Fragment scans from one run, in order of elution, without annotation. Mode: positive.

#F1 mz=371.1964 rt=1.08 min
#	Product m/z	Relative %
1	59.0626	88
2	129.0550	5
3	140.1049	12
4	158.0963	6
5	268.2631	54
6	315.1318	8
7	336.3042	4
8	353.3093	6
9	356.2383	18
10	371.1969	100

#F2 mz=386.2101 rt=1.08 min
#	Product m/z	Relative %
1	159.0790	12
2	173.1307	4
3	187.1086	5
4	215.1436	35
5	219.1350	7
6	257.0552	4
7	313.1185	100
8	369.1836	41
9	386.2086	71

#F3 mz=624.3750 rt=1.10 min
#	Product m/z	Relative %
1	213.1255	2
2	245.1534	2
3	283.0963	4
4	341.1726	2
5	373.2133	2
6	401.2111	5
7	419.2214	3
8	423.2569	3
9	429.2042	3
10	433.2337	7
11	447.2160	4
12	451.2470	9
13	455.2797	2
14	461.2281	6
15	465.2614	4
16	479.2399	21
17	483.2711	11
18	485.2496	2
19	493.2545	7
20	511.2660	15
21	515.2939	7
22	543.2933	40
23	547.3252	4
24	575.3194	28
25	607.3311	2
26	607.3559	2
27	624.3748	100

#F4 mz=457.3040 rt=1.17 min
#	Product m/z	Relative %
1	57.0750	1
2	59.0627	15
3	88.1131	2
4	113.1288	1
5	156.1340	1
6	161.1300	3
7	180.9801	2
8	198.9936	4
9	299.1586	1
10	311.1125	2
11	337.1973	2
12	398.1858	1
13	399.2491	9
14	423.2346	4
15	423.2524	1
16	440.2656	10
17	457.3018	100

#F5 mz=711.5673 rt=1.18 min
#	Product m/z	Relative %
1	313.3203	100
2	711.5568	20

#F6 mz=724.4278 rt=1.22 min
#	Product m/z	Relative %
1	213.1263	1
2	245.1521	1
3	313.1758	1
4	441.2523	1
5	459.2501	1
6	473.2686	1
7	487.2521	1
8	491.2831	4
9	501.2625	2
10	515.2438	1
11	519.2728	3
12	523.3079	3
13	529.2622	3
14	533.2811	1
15	533.2980	1
16	547.2719	4
17	551.3005	8
18	555.3303	2
19	561.2892	3
20	565.3182	3
21	579.2960	9
22	583.3239	8
23	593.3115	3
24	611.3234	7
25	615.3511	5
26	643.3456	22
27	647.3807	8
28	675.3723	13
29	707.4733	1
30	724.4293	100

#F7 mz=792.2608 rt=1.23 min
#	Product m/z	Relative %
1	105.0337	2
2	179.0695	6
3	283.0964	38
4	327.0897	26
5	327.1241	17
6	431.1482	38
7	475.1266	12
8	475.1469	23
9	563.2856	7
10	627.3464	3
11	653.1976	11
12	653.2224	2
13	655.3683	2
14	687.3491	3
15	687.3813	3
16	719.3835	4
17	732.0927	3
18	757.2230	14
19	757.2457	11
20	775.2240	2
21	775.2501	4
22	775.2751	2
23	783.5558	3
24	792.2665	100

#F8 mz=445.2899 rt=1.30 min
#	Product m/z	Relative %
1	59.0624	55
2	133.0834	5
3	165.0899	7
4	278.2198	6
5	287.1440	6
6	315.1810	14
7	316.1857	41
8	385.0981	6
9	385.1853	4
10	400.2622	21
11	427.3083	8
12	428.2466	8
13	428.3097	100

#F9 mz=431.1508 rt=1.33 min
#	Product m/z	Relative %
1	59.0641	1
2	77.0383	1
3	105.0334	14
4	431.1493	100

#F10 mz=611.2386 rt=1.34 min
#	Product m/z	Relative %
1	59.0626	24
2	531.3845	2
3	609.4247	2
4	611.2401	100

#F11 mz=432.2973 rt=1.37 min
#	Product m/z	Relative %
1	105.0347	6
2	119.0851	42
3	135.0800	15
4	197.1174	7
5	257.1389	8
6	267.1195	5
7	281.1378	9
8	397.2601	9
9	415.2099	100

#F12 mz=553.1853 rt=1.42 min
#	Product m/z	Relative %
1	105.0342	6
2	431.1497	100
3	473.3208	6
4	553.1809	8

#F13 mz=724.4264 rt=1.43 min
#	Product m/z	Relative %
1	413.2464	1
2	431.2599	1
3	459.2385	1
4	459.2672	1
5	463.2890	3
6	491.2823	7
7	495.3002	2
8	505.2975	1
9	519.2706	4
10	523.3036	7
11	533.2886	2
12	547.2742	2
13	551.2991	10
14	555.3312	6
15	565.3197	4
16	579.3007	3
17	583.3273	14
18	587.3655	2
19	611.3245	2
20	615.3526	6
21	643.3491	8
22	647.3771	10
23	675.3721	23
24	707.4808	1
25	722.1484	1
26	724.4280	100

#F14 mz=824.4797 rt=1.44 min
#	Product m/z	Relative %
1	245.1465	1
2	272.2874	1
3	279.1571	1
4	481.2865	1
5	513.2982	1
6	531.3199	1
7	559.3141	2
8	563.3394	2
9	569.2776	1
10	573.3401	1
11	587.3018	2
12	591.3287	4
13	595.3631	1
14	601.3076	2
15	619.3236	4
16	623.3508	4
17	623.3852	1
18	633.3425	2
19	647.3057	1
20	647.3397	1
21	651.3553	9
22	655.3866	3
23	665.3751	3
24	679.3279	1
25	679.3529	2
26	683.3759	13
27	687.4197	1
28	693.3649	1
29	711.3759	3
30	715.4037	5
31	743.3957	9
32	747.4335	8
33	775.4250	14
34	789.4196	1
35	821.8983	1
36	824.4771	100

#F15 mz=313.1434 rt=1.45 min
#	Product m/z	Relative %
1	91.0559	91
2	117.0674	6
3	121.0306	5
4	123.0845	4
5	142.1601	10
6	149.0231	100
7	172.1667	11
8	184.1074	4
9	193.1053	5
10	205.0860	29
11	211.1502	14
12	239.0656	5
13	253.1912	14
14	267.2153	5
15	268.2636	27
16	271.1508	9
17	271.9497	12
18	295.2848	9
19	296.2042	4
20	296.2333	7
21	313.1423	60

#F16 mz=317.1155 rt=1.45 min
#	Product m/z	Relative %
1	70.0663	1
2	88.0755	1
3	106.0893	1
4	117.0751	1
5	118.0731	1
6	247.0923	1
7	255.2319	2
8	256.2316	1
9	256.9479	1
10	256.9650	4
11	282.2432	1
12	282.2590	1
13	299.2771	2
14	300.2014	1
15	300.2625	2
16	317.1151	100

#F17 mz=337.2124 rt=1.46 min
#	Product m/z	Relative %
1	59.0628	100
2	254.1442	4
3	279.0921	6
4	337.2107	79

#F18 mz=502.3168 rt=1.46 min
#	Product m/z	Relative %
1	57.0718	11
2	121.0641	5
3	133.0854	8
4	165.0903	7
5	173.0953	15
6	177.1127	4
7	191.1057	22
8	201.1477	65
9	209.1160	8
10	247.2032	7
11	291.2299	14
12	317.2146	4
13	323.1621	6
14	335.2206	28
15	341.1745	14
16	359.2040	41
17	467.2746	9
18	485.3467	100

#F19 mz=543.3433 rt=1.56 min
#	Product m/z	Relative %
1	59.0623	18
2	129.1067	1
3	215.1259	3
4	216.1263	2
5	283.2642	3
6	284.2663	4
7	483.1046	1
8	507.2629	1
9	543.3447	100

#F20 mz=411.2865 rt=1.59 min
#	Product m/z	Relative %
1	58.0707	2
2	59.0621	9
3	123.1132	2
4	123.1230	2
5	135.0802	2
6	191.1067	4
7	342.2646	14
8	342.2767	5
9	358.1906	2
10	394.3222	2
11	398.2311	27
12	411.2865	100

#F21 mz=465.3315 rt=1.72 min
#	Product m/z	Relative %
1	59.0618	30
2	315.1612	2
3	405.3166	2
4	448.2943	2
5	465.3322	100

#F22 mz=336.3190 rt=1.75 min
#	Product m/z	Relative %
1	89.0604	19
2	133.0850	7
3	151.0963	100
4	301.2621	7
5	301.2870	8
6	319.2829	62

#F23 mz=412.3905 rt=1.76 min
#	Product m/z	Relative %
1	58.0673	8
2	59.0620	82
3	88.1101	11
4	114.0889	10
5	123.1120	32
6	149.0972	6
7	162.1017	12
8	191.1031	13
9	293.1802	100
10	311.2242	8
11	342.2633	64
12	342.2801	17
13	343.2745	56
14	344.2849	34
15	352.2186	81
16	359.1986	26
17	360.1989	13
18	395.1510	5
19	395.2549	5
20	395.2801	5
21	398.2257	14
22	398.2406	28
23	398.9647	14
24	399.2049	7
25	399.2272	55
26	399.2502	14
27	400.2328	61
28	400.2475	9

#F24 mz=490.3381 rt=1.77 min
#	Product m/z	Relative %
1	163.1104	11
2	191.1052	32
3	209.1132	7
4	219.1000	8
5	223.1314	12
6	237.1104	19
7	241.1395	5
8	251.1265	45
9	265.1062	8
10	269.1382	13
11	283.1497	9
12	297.1321	72
13	315.1786	5
14	329.1603	13
15	343.1754	19
16	349.2333	9
17	381.2616	5
18	413.2870	18
19	441.2818	100
20	473.3080	34

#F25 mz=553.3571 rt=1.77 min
#	Product m/z	Relative %
1	88.1104	1
2	122.0711	19
3	284.0966	1
4	415.1973	1
5	432.2912	23
6	493.2599	1
7	536.2744	3
8	553.3526	100

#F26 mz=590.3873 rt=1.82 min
#	Product m/z	Relative %
1	231.1389	4
2	259.1317	5
3	263.1656	3
4	277.1426	2
5	287.1269	2
6	291.1595	15
7	305.1385	2
8	309.1692	2
9	319.1555	13
10	323.1858	5
11	333.1758	2
12	337.1666	4
13	351.1818	23
14	365.1595	3
15	369.1968	3
16	383.2091	8
17	397.1856	26
18	415.2354	5
19	421.2956	2
20	429.2148	4
21	443.2307	23
22	449.2931	4
23	481.3134	2
24	510.4410	4
25	513.3451	6
26	541.3362	38
27	573.3641	13
28	590.3854	100

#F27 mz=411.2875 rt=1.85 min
#	Product m/z	Relative %
1	58.0671	1
2	123.1162	4
3	191.1060	3
4	342.2631	18
5	348.3235	1
6	358.1846	2
7	398.2342	31
8	411.2858	100

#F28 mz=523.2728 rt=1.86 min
#	Product m/z	Relative %
1	59.0628	37
2	104.1074	14
3	105.1086	8
4	125.0027	7
5	166.0632	6
6	184.0732	100
7	185.0760	31
8	340.3017	7
9	340.3287	7
10	394.3375	7
11	443.3221	7
12	505.3465	44
13	521.7113	8

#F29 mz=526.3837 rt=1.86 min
#	Product m/z	Relative %
1	59.0628	15
2	89.0603	15
3	133.0853	19
4	177.1072	15
5	221.1388	8
6	229.2153	10
7	239.1425	9
8	327.2039	93
9	341.2970	5
10	354.3014	4
11	375.2995	5
12	421.2737	8
13	509.4064	100

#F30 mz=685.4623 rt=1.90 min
#	Product m/z	Relative %
1	326.2095	3
2	344.2232	1
3	354.2030	4
4	358.2353	3
5	372.2128	2
6	386.2336	11
7	400.2091	2
8	404.2452	2
9	407.2398	18
10	414.2258	9
11	418.2634	4
12	428.2429	2
13	432.2342	6
14	436.2723	1
15	446.2537	19
16	450.2788	2
17	460.2411	2
18	460.2847	1
19	461.2567	1
20	464.2622	6
21	478.2804	9
22	492.2573	20
23	510.3058	7
24	516.3711	2
25	524.2789	1
26	524.2985	2
27	538.2993	23
28	544.3629	4
29	576.3930	3
30	608.4178	6
31	636.4084	23
32	668.4395	6
33	668.4874	1
34	685.4631	100

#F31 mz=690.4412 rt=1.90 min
#	Product m/z	Relative %
1	299.1657	2
2	327.1608	1
3	331.1909	3
4	359.1844	5
5	363.2177	2
6	377.1922	1
7	387.1807	3
8	391.2097	9
9	405.1891	4
10	409.2213	1
11	419.2078	13
12	423.2357	4
13	433.2189	3
14	437.2133	3
15	451.2326	15
16	469.2426	4
17	483.2621	6
18	497.2386	18
19	515.2899	4
20	527.2003	1
21	529.2586	1
22	543.2766	19
23	549.3461	3
24	581.3703	2
25	613.3928	3
26	630.3021	4
27	641.3896	24
28	673.4194	6
29	690.4377	100

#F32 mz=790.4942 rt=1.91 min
#	Product m/z	Relative %
1	371.2158	1
2	427.2129	2
3	431.2462	2
4	455.2041	1
5	459.2349	4
6	463.2862	1
7	477.2459	1
8	487.2350	3
9	491.2627	5
10	505.2424	4
11	519.2587	9
12	523.2948	3
13	533.2671	2
14	537.2709	3
15	541.3075	1
16	551.2880	8
17	557.3545	1
18	569.2936	4
19	583.3136	3
20	589.3652	1
21	591.3511	1
22	597.2902	11
23	605.5543	2
24	615.3322	4
25	621.3994	1
26	631.3847	1
27	643.3332	10
28	649.3933	2
29	681.4178	2
30	713.4559	3
31	741.4401	12
32	773.4605	2
33	773.5351	1
34	773.5644	1
35	787.9847	1
36	790.4881	100

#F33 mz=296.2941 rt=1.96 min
#	Product m/z	Relative %
1	149.0234	100
2	205.0852	15
3	279.1597	18
4	296.2925	4

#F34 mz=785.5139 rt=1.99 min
#	Product m/z	Relative %
1	394.2436	1
2	412.2470	1
3	426.2676	2
4	440.2471	1
5	454.2559	2
6	454.2774	1
7	458.2935	2
8	468.2706	1
9	472.2620	1
10	482.2535	2
11	486.2851	7
12	500.2605	2
13	504.3173	1
14	514.2805	7
15	518.3033	3
16	532.2889	4
17	546.3049	12
18	550.3365	1
19	560.3259	1
20	564.3201	4
21	578.3320	5
22	584.3870	1
23	592.3101	12
24	610.3608	4
25	616.4222	1
26	624.3282	2
27	626.4246	1
28	638.3537	12
29	644.4135	5
30	676.4332	1
31	676.4660	1
32	708.4661	4
33	736.4626	16
34	768.4174	1
35	768.4938	3
36	785.5153	100

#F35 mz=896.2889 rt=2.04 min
#	Product m/z	Relative %
1	283.0970	34
2	431.1489	52
3	757.2232	14
4	879.5922	5
5	893.7590	4
6	896.2957	100

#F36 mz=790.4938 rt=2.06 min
#	Product m/z	Relative %
1	399.2154	1
2	427.2125	2
3	431.2439	1
4	445.2191	1
5	459.2375	4
6	463.2675	1
7	473.2170	1
8	477.2458	1
9	487.2348	3
10	491.2657	4
11	505.2456	3
12	509.2751	1
13	519.2593	8
14	523.2881	2
15	533.2760	2
16	537.2720	2
17	551.2847	7
18	569.2925	4
19	583.3149	4
20	589.3785	1
21	597.2877	12
22	605.5476	1
23	615.3375	3
24	617.3647	1
25	629.3158	1
26	643.3326	10
27	649.3940	3
28	681.4203	2
29	713.4485	4
30	741.4396	14
31	773.4661	2
32	790.4896	100

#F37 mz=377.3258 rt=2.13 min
#	Product m/z	Relative %
1	57.0683	6
2	89.0611	13
3	98.9739	9
4	133.0834	16
5	147.0206	8
6	151.0995	8
7	175.0170	12
8	177.1113	5
9	195.1228	100
10	217.0465	14
11	241.0635	4
12	256.9678	88
13	261.0423	24
14	294.0660	6
15	295.1939	5
16	317.0048	5
17	317.0237	8
18	321.0305	41

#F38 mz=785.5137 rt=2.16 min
#	Product m/z	Relative %
1	366.2447	1
2	394.2330	1
3	422.2318	1
4	426.2669	2
5	454.2600	4
6	458.2809	1
7	472.2683	1
8	482.2538	2
9	486.2857	6
10	500.2708	2
11	504.2935	1
12	514.2794	8
13	518.3105	3
14	528.2910	1
15	532.2900	3
16	546.3034	13
17	564.3187	4
18	578.3320	4
19	578.3598	1
20	584.3839	1
21	592.3140	14
22	610.3602	4
23	616.4075	1
24	624.3322	1
25	626.3928	1
26	638.3563	11
27	644.4154	4
28	644.4474	1
29	648.4429	1
30	676.4341	2
31	676.4568	1
32	708.4677	6
33	736.4650	16
34	768.4481	1
35	768.4871	3
36	785.5138	100

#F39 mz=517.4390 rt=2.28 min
#	Product m/z	Relative %
1	59.0625	18
2	171.1175	1
3	209.0897	2
4	220.1386	1
5	239.0945	1
6	249.1466	1
7	264.1281	1
8	282.1713	1
9	309.1673	2
10	310.1624	1
11	323.1439	4
12	324.1624	3
13	356.1752	5
14	370.1924	8
15	397.1797	2
16	397.2085	1
17	437.1953	4
18	437.4144	2
19	457.1679	6
20	457.2010	5
21	457.2370	1
22	457.2923	3
23	457.3161	2
24	459.1797	1
25	461.1825	2
26	468.3122	6
27	481.3952	16
28	481.4299	1
29	482.3557	4
30	500.3096	2
31	500.3286	1
32	517.4349	100

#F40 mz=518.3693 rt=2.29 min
#	Product m/z	Relative %
1	191.1418	18
2	219.1370	37
3	237.1465	7
4	247.1314	12
5	251.1632	23
6	265.1412	12
7	279.1577	74
8	297.1693	13
9	311.1855	25
10	325.1635	72
11	343.2104	15
12	357.1896	13
13	371.2039	65
14	377.2665	6
15	381.2939	7
16	441.3206	17
17	469.3128	97
18	501.3438	46
19	518.3696	100

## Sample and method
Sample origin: Homo sapiens
Study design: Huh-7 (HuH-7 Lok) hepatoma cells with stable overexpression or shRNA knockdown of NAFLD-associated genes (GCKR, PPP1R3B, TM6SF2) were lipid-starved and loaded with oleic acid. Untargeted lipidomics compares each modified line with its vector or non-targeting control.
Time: 24 h
Method: positive mode QTOF lipidomics
Treatment: oleic acid 200 uM
Material: cultured hepatoma cells
Strain: HuH-7 Lok
Medium: delipidated serum DMEM
Genotype: non-targeting shRNA control
Dataset: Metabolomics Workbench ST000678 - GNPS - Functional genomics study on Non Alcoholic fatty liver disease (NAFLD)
